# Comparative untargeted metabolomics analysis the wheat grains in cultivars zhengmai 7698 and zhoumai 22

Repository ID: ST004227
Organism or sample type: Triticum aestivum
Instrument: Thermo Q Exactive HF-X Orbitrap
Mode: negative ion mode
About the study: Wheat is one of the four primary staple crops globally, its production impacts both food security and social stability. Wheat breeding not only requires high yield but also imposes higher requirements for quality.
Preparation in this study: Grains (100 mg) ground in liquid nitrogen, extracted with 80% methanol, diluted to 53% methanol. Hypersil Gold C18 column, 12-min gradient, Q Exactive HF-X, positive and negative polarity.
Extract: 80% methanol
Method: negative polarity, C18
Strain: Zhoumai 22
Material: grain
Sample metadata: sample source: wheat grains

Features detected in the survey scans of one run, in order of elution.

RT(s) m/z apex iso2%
334 715.226 6.1e6 -
334 221.045 5.4e6 -
334 387.109 4.3e6 -
334 268.081 4.2e6 -
334 409.076 3.6e6 -
334 271.021 3.4e6 -
334 491.120 3.1e6 -
334 134.036 2.9e6 -
334 178.027 2.6e6 -
334 643.240 2.5e6 -
334 135.044 2.1e6 -
334 234.983 2.1e6 -
334 206.082 2.1e6 -
334 428.156 2.1e6 -
334 291.145 1.5e6 -
334 537.181 1.4e6 -
334 540.200 1.4e6 -
334 559.203 1.4e6 -
334 210.077 1.3e6 -
334 280.083 4.5e6 -
334 401.088 3.7e6 -
334 423.188 3.6e6 -
334 378.177 3.5e6 -
334 429.213 3.4e6 -
334 354.102 2.6e6 -
334 125.060 2.3e6 -
334 223.145 2.2e6 -
334 133.029 2.1e6 -
334 363.130 2.1e6 -
334 387.203 2.1e6 -
334 149.060 1.9e6 -
334 735.216 1.9e6 -
334 313.032 1.8e6 -
334 567.188 1.7e6 -
334 1273.383 1.7e6 -
334 164.071 1.6e6 -
334 151.112 1.6e6 -
334 151.076 1.6e6 -
334 302.065 1.5e6 -
334 691.266 1.5e6 -
334 281.101 1.5e6 -
334 159.006 1.4e6 -
334 444.261 1.4e6 -
335 147.081 8.4e6 -
335 165.091 6.8e6 -
335 593.152 5.6e6 -
335 357.098 5.3e6 -
335 771.252 5.1e6 -
335 685.216 3.4e6 -
335 214.108 2.3e6 -
335 521.130 2.0e6 -
335 529.206 1.9e6 -
335 727.262 1.9e6 -
335 595.324 1.8e6 -
335 175.076 1.6e6 -
335 571.324 1.5e6 -
335 1139.362 1.4e6 -
335 623.163 7.0e6 -
335 741.242 6.9e6 -
335 158.082 5.9e6 -
335 471.185 4.7e6 -
335 385.094 3.9e6 -
335 981.266 3.7e6 -
335 519.151 2.7e6 -
335 613.155 2.7e6 -
335 195.007 2.6e6 -
335 1155.395 2.5e6 -
335 1109.352 2.2e6 -
335 763.224 1.5e6 -
335 641.331 1.5e6 -
335 139.076 1.3e6 -
336 437.276 8.0e6 -
336 174.998 3.9e6 -
336 417.120 3.0e6 -
336 613.335 2.6e6 -
336 705.243 2.2e6 -
336 192.066 2.2e6 -
336 207.066 2.0e6 -
336 809.265 1.9e6 -
336 657.326 1.5e6 -
337 391.271 8.7e6 -
337 437.167 3.8e6 -
337 597.340 3.8e6 -
337 1327.393 3.4e6 43
337 469.170 2.7e6 -
337 204.066 2.5e6 -
337 405.251 2.1e6 -
337 657.220 1.9e6 -
337 335.172 1.9e6 -
337 239.140 1.8e6 -
337 471.128 1.7e6 -
337 269.140 1.6e6 -
337 929.273 1.3e6 -
337 257.005 5.4e6 -
337 159.066 5.0e6 -
337 597.199 4.1e6 -
337 517.139 3.7e6 -
337 757.272 2.6e6 -
337 965.309 2.5e6 -
337 401.124 2.5e6 -
337 283.119 2.2e6 -
337 627.209 1.9e6 -
337 392.172 1.9e6 -
337 583.220 1.5e6 -
337 711.230 1.5e6 -
337 493.230 1.5e6 -
338 273.017 8.6e6 -
338 317.005 5.0e6 -
338 255.026 3.5e6 -
338 329.140 2.8e6 -
338 215.092 2.8e6 -
338 447.167 1.9e6 -
338 439.183 1.6e6 -
338 407.267 1.4e6 -
338 467.154 7.0e6 -
338 441.117 4.9e6 -
338 236.979 4.1e6 -
338 175.112 3.5e6 -
338 177.055 3.0e6 -
338 446.277 1.6e6 -
338 179.035 1.4e6 -
338 345.038 1.4e6 -
338 755.257 1.4e6 -
338 921.320 1.3e6 -
339 371.135 6.1e6 -
339 441.177 5.1e6 -
339 371.114 4.3e6 -
339 549.293 4.0e6 -
339 319.140 3.5e6 -
339 195.063 3.2e6 -
339 353.103 3.0e6 -
339 317.161 2.8e6 -
339 363.027 2.6e6 -
339 435.261 2.5e6 -
339 147.044 2.4e6 -
339 625.193 2.2e6 -
339 557.345 2.1e6 -
339 613.230 1.9e6 -
339 502.266 1.9e6 -
339 425.266 1.9e6 -
339 343.082 1.8e6 -
339 1011.353 1.6e6 -
339 575.272 1.5e6 -
339 891.310 1.4e6 -
339 525.255 1.4e6 -
339 951.331 1.3e6 -
340 327.124 3.9e6 -
340 389.245 3.8e6 -
340 485.167 2.9e6 -
340 407.254 2.4e6 -
340 421.149 2.2e6 -
340 435.188 2.0e6 -
340 311.118 1.9e6 -
340 305.101 1.3e6 -
340 154.992 6.7e6 -
340 777.226 2.2e6 -
340 581.204 1.9e6 -
340 157.086 1.8e6 -
341 375.127 9.6e6 -
341 579.339 8.4e6 28
341 265.072 4.8e6 -
341 599.356 3.7e6 -
341 623.329 3.6e6 -
341 361.224 3.1e6 -
341 495.245 3.0e6 -
341 199.058 2.4e6 -
341 175.039 2.4e6 -
341 595.182 2.4e6 -
341 198.982 2.4e6 -
341 427.159 2.3e6 -
341 981.340 2.3e6 -
341 699.381 2.3e6 -
341 443.115 1.7e6 -
341 287.054 1.6e6 -
341 160.040 1.6e6 -
341 431.313 1.5e6 -
341 367.119 1.4e6 -
341 155.012 1.3e6 -
341 170.987 8.5e6 -
341 217.108 7.5e6 -
341 349.012 4.6e6 -
341 499.183 4.1e6 -
341 331.021 3.5e6 -
341 819.237 3.4e6 -
341 169.007 3.3e6 -
341 583.334 3.3e6 -
341 641.226 3.2e6 -
341 329.123 2.9e6 -
341 603.301 2.9e6 -
341 809.304 2.8e6 -
341 373.249 2.7e6 -
341 165.055 2.7e6 -
341 591.246 2.7e6 -
341 547.277 2.3e6 -
341 697.366 2.3e6 -
341 239.090 2.0e6 -
341 451.159 1.8e6 -
341 246.983 1.8e6 -
341 181.086 1.8e6 -
341 837.299 1.7e6 -
